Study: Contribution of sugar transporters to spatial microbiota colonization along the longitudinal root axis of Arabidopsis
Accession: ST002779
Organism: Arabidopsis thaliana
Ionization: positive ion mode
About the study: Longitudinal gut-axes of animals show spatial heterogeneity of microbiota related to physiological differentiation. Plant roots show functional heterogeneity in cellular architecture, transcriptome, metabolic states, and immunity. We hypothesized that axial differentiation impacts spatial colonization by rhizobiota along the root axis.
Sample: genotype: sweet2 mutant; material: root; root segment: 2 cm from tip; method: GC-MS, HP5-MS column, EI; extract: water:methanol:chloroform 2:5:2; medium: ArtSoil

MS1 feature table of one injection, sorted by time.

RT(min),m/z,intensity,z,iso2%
19.96,206.1,3.7e3,-,-
19.96,459.0,3.4e3,1,-
19.96,413.0,3.2e3,1,-
19.96,535.0,2.9e3,1,-
19.96,266.0,2.8e3,-,-
19.96,248.9,2.4e3,-,-
19.96,203.0,2.4e3,-,-
19.96,340.0,2.2e3,-,-
19.96,162.9,2.1e3,1,-
19.96,353.1,1.9e3,-,-
19.96,323.0,1.9e3,-,-
19.96,259.0,1.8e3,-,-
19.96,345.0,1.7e3,-,-
19.96,291.0,1.6e3,1,-
19.97,265.0,8.0e3,-,-
19.97,399.0,6.5e3,1,-
19.97,475.0,4.5e3,1,-
19.97,193.0,4.5e3,1,-
19.97,460.9,4.3e3,1,-
19.97,417.0,4.3e3,1,15
19.97,403.0,4.1e3,1,-
19.97,577.2,3.6e3,1,-
19.97,280.1,3.0e3,-,-
19.97,384.9,1.9e3,-,-
19.97,491.0,1.8e3,1,-
19.97,263.0,1.6e3,1,-
19.97,333.1,1.6e3,-,-
19.97,273.1,1.8e3,-,-
19.97,477.0,1.6e3,-,-
19.97,235.0,1.6e3,-,-
19.98,197.0,4.1e3,1,-
19.98,233.0,1.7e3,-,-
20.01,81.0,1.8e3,-,-
20.01,247.1,2.5e3,1,-
20.01,85.0,2.4e3,-,-
20.01,109.0,2.2e3,-,-
20.01,98.0,2.2e3,-,-
20.01,70.0,2.1e3,-,-
20.01,143.0,2.0e3,-,-
20.01,84.0,1.8e3,-,-
20.01,82.0,1.8e3,-,-
20.02,201.1,6.0e3,1,14
20.02,313.2,5.0e3,1,-
20.02,329.2,4.2e3,1,-
20.02,111.0,3.4e3,-,-
20.02,83.0,3.3e3,-,-
20.02,71.1,2.8e3,-,-
20.02,159.0,2.5e3,1,-
20.02,95.0,2.4e3,-,-
20.02,132.0,2.1e3,-,-
20.02,139.0,1.9e3,-,-
20.02,112.1,1.9e3,-,-
20.02,215.1,1.6e3,-,-
20.02,213.1,3.7e3,1,-
20.02,145.0,3.0e3,-,-
20.02,113.0,2.0e3,-,-
20.02,229.0,1.6e3,-,-
20.10,145.0,3.9e3,-,-
20.10,98.0,3.6e3,-,-
20.10,70.0,3.1e3,-,-
20.10,215.1,2.2e3,-,-
20.10,171.0,1.8e3,-,-
20.10,72.0,1.7e3,-,-
20.10,201.1,1.0e4,1,13
20.10,131.0,9.3e3,-,-
20.10,313.2,8.1e3,1,13
20.10,83.0,5.0e3,-,-
20.10,213.1,5.0e3,1,-
20.10,159.0,4.1e3,1,-
20.10,95.0,3.7e3,-,-
20.10,247.1,3.5e3,1,-
20.10,143.0,3.3e3,1,-
20.10,81.0,3.0e3,-,-
20.10,169.1,2.8e3,-,-
20.10,113.1,2.8e3,-,-
20.10,231.1,2.7e3,1,-
20.10,91.0,2.7e3,-,-
20.10,229.1,2.6e3,-,-
20.10,172.0,2.6e3,-,-
20.10,246.1,2.3e3,-,-
20.10,82.1,2.3e3,-,-
20.10,84.0,2.2e3,-,-
20.10,173.0,2.2e3,-,-
20.10,123.0,1.9e3,-,-
20.10,138.0,1.6e3,-,-
20.11,117.0,7.0e3,-,-
20.11,111.1,6.9e3,-,-
20.11,329.3,6.4e3,1,-
20.11,97.0,4.5e3,-,-
20.11,71.0,4.1e3,-,-
20.11,132.0,4.0e3,-,-
20.11,85.1,3.5e3,-,-
20.11,112.1,2.9e3,-,-
20.11,469.4,2.6e3,1,13
20.11,109.0,2.5e3,-,-
20.11,157.0,2.3e3,-,-
20.11,99.0,2.2e3,-,-
20.11,228.1,2.0e3,-,-
20.11,328.1,1.8e3,-,-
20.11,126.0,1.8e3,-,-
20.11,204.1,6.9e3,-,-
20.11,129.0,6.5e3,-,-
20.11,139.0,3.1e3,-,-
20.11,156.0,2.7e3,-,-
20.11,367.3,2.1e3,1,14
20.11,67.0,2.1e3,-,-
20.11,361.1,1.7e3,-,-
20.11,148.0,1.4e4,-,-
20.11,205.0,2.1e3,-,-
20.11,297.2,2.1e3,1,-
20.11,296.2,1.8e3,-,-
20.11,116.0,1.7e3,-,-
20.11,185.1,5.1e3,-,-
20.11,218.0,1.9e3,-,-
20.11,386.3,1.8e3,-,-
20.11,130.0,1.7e3,-,-
20.12,386.2,1.9e3,1,-
20.33,295.0,3.4e3,1,-
20.33,221.1,7.3e3,1,17
20.33,369.1,2.4e3,-,-
20.36,173.0,1.8e3,-,-
20.37,96.9,1.6e3,-,-
20.38,97.1,1.6e3,-,-
20.46,315.0,1.7e3,-,-
20.46,377.0,1.6e3,1,-
20.47,97.0,1.8e3,-,-
20.52,242.0,1.9e3,-,-
20.53,391.1,1.6e3,1,-
20.53,218.1,5.9e3,-,-
20.53,389.0,5.5e3,-,-
20.53,156.0,3.6e3,-,-
20.54,451.1,7.9e3,1,22
20.54,373.0,4.3e3,1,-
20.54,467.1,3.4e3,1,20
20.54,179.0,3.3e3,-,-
20.54,529.1,2.9e3,1,23
20.54,390.0,2.6e3,-,-
20.54,466.1,2.6e3,-,-
20.54,218.9,2.1e3,-,-
20.54,375.0,1.8e3,-,-
20.57,202.1,5.4e3,-,-
20.57,121.0,2.1e3,-,-
20.57,184.1,1.8e3,-,-
20.57,70.1,1.0e4,-,-
20.57,97.0,3.3e3,-,-
20.57,139.1,3.1e3,1,-
20.57,166.0,2.4e3,-,-
20.57,125.0,2.3e3,-,-
20.57,67.0,1.6e3,-,-
20.58,112.1,1.1e4,-,-
20.58,71.1,8.6e3,-,-
20.58,83.1,6.2e3,-,-
20.58,113.1,5.7e3,1,-
20.58,98.0,4.6e3,-,-
20.58,84.1,4.6e3,-,-
20.58,143.1,4.2e3,-,-
20.58,203.1,3.9e3,-,-
20.58,297.2,2.7e3,1,-
20.58,158.0,2.2e3,-,-
20.58,111.0,1.8e3,-,-
20.58,157.0,1.7e3,-,-
20.58,268.0,1.6e3,-,-
20.58,85.0,2.0e3,-,-
20.58,315.1,1.9e3,1,-
20.58,82.0,1.8e3,-,-
20.58,361.2,8.1e3,1,17
20.58,117.0,4.9e3,-,-
20.58,116.0,2.0e3,-,-
20.58,271.0,1.7e3,1,-
20.59,161.0,1.7e3,-,-
20.65,66.0,2.3e3,-,-
20.66,129.0,3.4e3,-,-
20.66,169.0,3.2e3,1,26
20.66,243.1,2.2e3,-,-
20.67,217.1,1.2e4,-,-
20.67,218.1,3.1e3,-,-
20.67,494.2,2.2e3,1,27
20.67,333.1,2.0e3,1,29
20.67,189.0,1.8e3,-,-
20.67,205.1,5.7e3,-,-
20.67,271.1,2.9e3,1,21
20.67,206.1,2.2e3,-,-
20.67,219.0,2.0e3,-,-
20.67,319.1,1.7e3,-,-
20.67,143.0,1.6e3,-,-
20.72,361.1,5.4e3,1,17
20.72,117.0,5.4e3,-,-
20.72,132.0,3.5e3,-,-
20.72,425.4,3.4e3,1,-
20.73,145.1,4.7e3,-,-
20.74,461.0,4.3e3,1,-
20.74,489.1,4.1e3,-,-
20.74,248.9,2.3e3,-,-
20.74,415.0,1.2e4,1,29
20.74,401.0,1.2e4,1,28
20.74,327.0,1.1e4,1,28
20.74,265.0,7.7e3,1,-
20.74,205.0,6.5e3,-,-
20.74,279.0,6.2e3,-,-
20.74,339.0,5.5e3,1,-
